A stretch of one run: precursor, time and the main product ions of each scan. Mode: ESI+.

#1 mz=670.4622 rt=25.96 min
{"peak_mz": [309.279, 310.282, 670.462], "height": [3, 1, 100]}

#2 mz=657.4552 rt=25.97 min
{"peak_mz": [283.263, 309.279, 655.458, 655.501, 657.455], "height": [1, 2, 7, 1, 100]}

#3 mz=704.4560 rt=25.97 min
{"peak_mz": [648.450, 670.463, 670.964, 671.466, 671.967, 672.469], "height": [1, 100, 86, 31, 12, 3]}

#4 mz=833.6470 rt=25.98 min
{"peak_mz": [657.456, 670.963, 801.533, 802.035, 802.533, 833.647], "height": [1, 1, 3, 3, 2, 100]}

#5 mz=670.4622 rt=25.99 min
{"peak_mz": [309.280, 310.283, 670.463], "height": [3, 1, 100]}

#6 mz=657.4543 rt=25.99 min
{"peak_mz": [283.263, 309.280, 655.457, 655.495, 657.455], "height": [1, 2, 4, 1, 100]}

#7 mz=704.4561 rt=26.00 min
{"peak_mz": [670.463, 670.965, 671.466, 671.968, 672.470], "height": [100, 76, 31, 10, 2]}

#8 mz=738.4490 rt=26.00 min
{"peak_mz": [669.517, 670.463, 670.965, 671.467, 671.969, 672.469], "height": [3, 100, 83, 34, 10, 3]}

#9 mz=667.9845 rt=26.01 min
{"peak_mz": [67.054, 69.069, 81.070, 83.086, 95.086, 265.254, 271.152, 287.149, 309.279, 310.283, 311.288, 318.254, 507.365, 611.411, 639.445], "height": [3, 5, 5, 4, 5, 4, 5, 3, 100, 20, 3, 3, 3, 3, 3]}

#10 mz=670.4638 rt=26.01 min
{"peak_mz": [309.280, 310.283, 670.464], "height": [3, 1, 100]}

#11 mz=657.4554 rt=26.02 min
{"peak_mz": [283.262, 309.279, 655.458, 655.500, 657.455], "height": [1, 1, 2, 1, 100]}

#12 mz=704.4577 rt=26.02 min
{"peak_mz": [226.952, 670.463, 670.965, 671.466, 671.967, 672.469], "height": [2, 100, 81, 32, 9, 3]}

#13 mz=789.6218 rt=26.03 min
{"peak_mz": [657.454, 657.953, 670.463, 670.965, 671.467, 671.967, 789.622], "height": [9, 2, 44, 29, 9, 2, 100]}

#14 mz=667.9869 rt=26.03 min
{"peak_mz": [67.054, 69.070, 81.069, 83.086, 95.086, 97.101, 265.252, 271.150, 309.280, 310.283, 311.286, 353.310, 427.291], "height": [3, 4, 3, 4, 4, 4, 5, 5, 100, 23, 3, 3, 3]}

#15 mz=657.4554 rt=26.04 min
{"peak_mz": [283.263, 284.266, 309.279, 655.458, 657.455], "height": [1, 1, 2, 2, 100]}

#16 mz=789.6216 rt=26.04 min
{"peak_mz": [657.455, 657.957, 670.462, 670.965, 671.466, 671.968, 789.621], "height": [3, 2, 14, 9, 3, 1, 100]}

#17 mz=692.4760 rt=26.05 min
{"peak_mz": [70.065, 309.279, 310.283, 657.455, 657.956, 658.459, 658.963, 692.476], "height": [1, 4, 1, 16, 12, 6, 1, 100]}

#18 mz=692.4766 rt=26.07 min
{"peak_mz": [115.087, 309.280, 310.283, 657.456, 657.956, 658.459, 658.963, 692.477], "height": [1, 4, 1, 5, 4, 2, 1, 100]}

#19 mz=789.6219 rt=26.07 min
{"peak_mz": [657.456, 670.462, 670.966, 671.469, 787.621, 789.623], "height": [1, 3, 3, 1, 1, 100]}

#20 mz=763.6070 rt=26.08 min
{"peak_mz": [236.151, 692.979, 693.480, 693.982, 763.607], "height": [3, 13, 10, 4, 100]}

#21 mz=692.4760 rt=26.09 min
{"peak_mz": [309.280, 310.283, 657.457, 657.958, 692.476], "height": [5, 1, 1, 1, 100]}

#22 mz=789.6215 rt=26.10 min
{"peak_mz": [670.462, 670.964, 789.621], "height": [1, 1, 100]}

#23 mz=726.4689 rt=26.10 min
{"peak_mz": [657.455, 657.957, 658.459, 670.464, 670.966, 671.467, 692.476, 692.978, 693.479, 693.982, 694.483], "height": [3, 3, 1, 2, 3, 2, 100, 85, 32, 12, 3]}

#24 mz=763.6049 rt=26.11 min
{"peak_mz": [236.149, 692.979, 693.479, 693.980, 694.482, 763.606], "height": [3, 25, 20, 7, 3, 100]}

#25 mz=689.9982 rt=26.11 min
{"peak_mz": [69.070, 81.070, 83.085, 95.086, 97.102, 109.101, 121.101, 265.254, 271.151, 309.280, 310.283, 311.289, 349.184, 657.457, 657.957, 658.460], "height": [3, 4, 3, 5, 2, 2, 2, 3, 3, 100, 25, 2, 2, 6, 4, 2]}

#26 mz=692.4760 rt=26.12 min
{"peak_mz": [309.279, 310.283, 692.476], "height": [5, 2, 100]}

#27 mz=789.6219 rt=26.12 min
{"peak_mz": [670.462, 670.964, 692.473, 789.620], "height": [1, 1, 1, 100]}

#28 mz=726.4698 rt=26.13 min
{"peak_mz": [692.476, 692.977, 693.479, 693.981, 694.481], "height": [100, 83, 34, 11, 3]}

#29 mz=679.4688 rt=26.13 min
{"peak_mz": [283.263, 309.279, 648.452, 677.471, 679.468], "height": [2, 3, 1, 6, 100]}

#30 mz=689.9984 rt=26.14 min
{"peak_mz": [69.070, 79.054, 81.070, 83.086, 95.086, 97.101, 109.101, 121.101, 199.094, 265.253, 271.153, 309.280, 310.283, 311.285, 507.368, 611.412, 657.457, 687.955], "height": [4, 2, 3, 3, 4, 2, 2, 2, 2, 4, 4, 100, 25, 3, 2, 2, 2, 2]}

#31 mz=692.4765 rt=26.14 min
{"peak_mz": [309.280, 310.283, 692.476], "height": [6, 1, 100]}

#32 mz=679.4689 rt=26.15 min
{"peak_mz": [115.088, 283.264, 309.281, 310.280, 677.472, 679.469], "height": [1, 2, 2, 1, 4, 100]}

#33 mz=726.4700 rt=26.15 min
{"peak_mz": [692.476, 692.978, 693.480, 693.981, 694.480], "height": [100, 82, 35, 11, 3]}

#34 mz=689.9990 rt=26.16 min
{"peak_mz": [67.054, 69.070, 81.070, 83.085, 93.070, 95.085, 109.101, 227.123, 265.253, 271.153, 309.279, 310.283, 311.286, 315.177, 353.306, 375.287, 437.235, 687.954, 689.999], "height": [2, 4, 3, 2, 2, 3, 1, 2, 3, 2, 100, 22, 4, 2, 1, 2, 1, 2, 2]}

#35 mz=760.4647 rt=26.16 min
{"peak_mz": [692.476, 692.977, 693.478, 693.981, 694.481], "height": [100, 81, 36, 14, 3]}

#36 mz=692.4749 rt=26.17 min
{"peak_mz": [309.279, 310.283, 692.476], "height": [5, 1, 100]}

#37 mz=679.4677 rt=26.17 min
{"peak_mz": [70.065, 283.264, 309.280, 677.470, 679.468], "height": [1, 2, 2, 1, 100]}

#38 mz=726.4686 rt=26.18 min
{"peak_mz": [692.476, 692.977, 693.479, 693.981, 694.482], "height": [100, 83, 33, 12, 3]}

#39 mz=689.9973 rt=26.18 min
{"peak_mz": [67.054, 69.070, 79.054, 81.070, 83.085, 95.085, 97.101, 107.086, 265.254, 271.152, 287.148, 309.279, 310.283, 311.286, 315.178, 507.363, 687.455, 689.997], "height": [2, 6, 2, 3, 4, 4, 3, 2, 4, 4, 2, 100, 22, 2, 2, 2, 3, 4]}

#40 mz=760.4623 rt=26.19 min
{"peak_mz": [670.964, 692.475, 692.977, 693.479, 693.979, 694.481], "height": [2, 100, 77, 31, 11, 3]}

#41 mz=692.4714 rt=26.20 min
{"peak_mz": [309.280, 310.283, 692.476], "height": [5, 1, 100]}

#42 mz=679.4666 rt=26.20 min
{"peak_mz": [283.264, 284.268, 309.280, 677.473, 679.469], "height": [2, 1, 2, 1, 100]}

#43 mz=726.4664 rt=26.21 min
{"peak_mz": [670.465, 692.476, 692.978, 693.479, 693.982, 694.487], "height": [1, 100, 76, 33, 11, 2]}

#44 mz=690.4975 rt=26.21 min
{"peak_mz": [67.054, 69.070, 81.070, 83.085, 95.085, 97.102, 265.253, 271.151, 309.279, 310.283, 311.286, 315.177, 393.211, 595.416, 687.958, 690.502], "height": [2, 4, 4, 5, 4, 3, 5, 3, 100, 19, 3, 3, 3, 2, 4, 3]}

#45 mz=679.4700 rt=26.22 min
{"peak_mz": [70.065, 283.264, 284.268, 309.280, 310.283, 677.470, 679.468], "height": [1, 3, 1, 2, 1, 1, 100]}

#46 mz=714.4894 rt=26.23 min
{"peak_mz": [129.987, 265.962, 309.279, 310.283, 679.469, 679.972, 680.472, 680.972, 714.490], "height": [1, 2, 4, 1, 21, 17, 8, 2, 100]}

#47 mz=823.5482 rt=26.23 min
{"peak_mz": [309.279, 823.549], "height": [2, 100]}

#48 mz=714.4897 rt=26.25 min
{"peak_mz": [129.988, 265.962, 309.279, 310.283, 679.469, 679.971, 680.472, 680.977, 714.490], "height": [1, 2, 4, 1, 6, 5, 2, 1, 100]}

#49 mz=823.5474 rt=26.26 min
{"peak_mz": [309.281, 823.548], "height": [3, 100]}

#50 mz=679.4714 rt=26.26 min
{"peak_mz": [70.065, 283.264, 309.280, 677.476, 679.469], "height": [1, 2, 2, 1, 100]}

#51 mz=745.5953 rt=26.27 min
{"peak_mz": [679.469, 679.973, 692.478, 692.979, 693.480, 714.489, 714.992, 715.495, 715.994, 745.596], "height": [14, 11, 15, 9, 6, 84, 54, 15, 4, 100]}

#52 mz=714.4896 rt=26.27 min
{"peak_mz": [265.963, 309.280, 310.283, 679.470, 679.971, 680.473, 714.490], "height": [1, 5, 1, 1, 1, 1, 100]}

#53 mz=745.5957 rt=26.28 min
{"peak_mz": [679.469, 679.972, 680.475, 692.478, 692.980, 714.490, 714.991, 715.494, 745.595], "height": [2, 4, 2, 4, 3, 79, 50, 15, 100]}

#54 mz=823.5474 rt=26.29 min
{"peak_mz": [309.278, 714.490, 714.990, 823.548], "height": [3, 3, 3, 100]}

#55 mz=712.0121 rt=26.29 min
{"peak_mz": [69.070, 81.070, 83.086, 93.070, 95.086, 129.988, 265.254, 265.963, 271.152, 304.973, 309.280, 310.283, 311.286, 651.569, 679.469, 679.970, 680.474, 709.609, 712.014], "height": [4, 4, 4, 2, 4, 3, 2, 4, 3, 3, 100, 20, 2, 2, 6, 6, 2, 2, 5]}

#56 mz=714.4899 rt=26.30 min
{"peak_mz": [265.962, 309.280, 310.283, 714.490], "height": [1, 5, 2, 100]}

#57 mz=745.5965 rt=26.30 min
{"peak_mz": [679.969, 692.478, 692.980, 714.489, 714.991, 715.492, 715.994, 745.595], "height": [2, 2, 1, 87, 58, 18, 2, 100]}

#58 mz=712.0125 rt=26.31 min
{"peak_mz": [67.054, 69.070, 81.070, 83.085, 93.070, 95.086, 97.102, 129.988, 265.254, 265.964, 271.151, 287.148, 304.974, 309.279, 310.282, 311.286, 315.179, 349.185, 353.305, 651.567, 679.467, 712.011], "height": [2, 5, 3, 3, 2, 5, 2, 2, 3, 3, 3, 2, 2, 100, 21, 3, 2, 2, 3, 2, 2, 4]}

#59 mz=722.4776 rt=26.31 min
{"peak_mz": [309.279, 692.476, 720.582, 722.477], "height": [3, 4, 11, 100]}

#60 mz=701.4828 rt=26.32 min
{"peak_mz": [90.977, 226.952, 283.263, 309.279, 310.281, 362.927, 699.483, 701.481], "height": [3, 4, 1, 2, 2, 2, 4, 100]}

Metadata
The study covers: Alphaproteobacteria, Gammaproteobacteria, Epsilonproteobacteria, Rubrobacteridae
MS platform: maXis
Sample: extract: acetone extract of biomass; method: C18 reversed phase, positive ESI, maXis QToF; material: bacterial cells
Study: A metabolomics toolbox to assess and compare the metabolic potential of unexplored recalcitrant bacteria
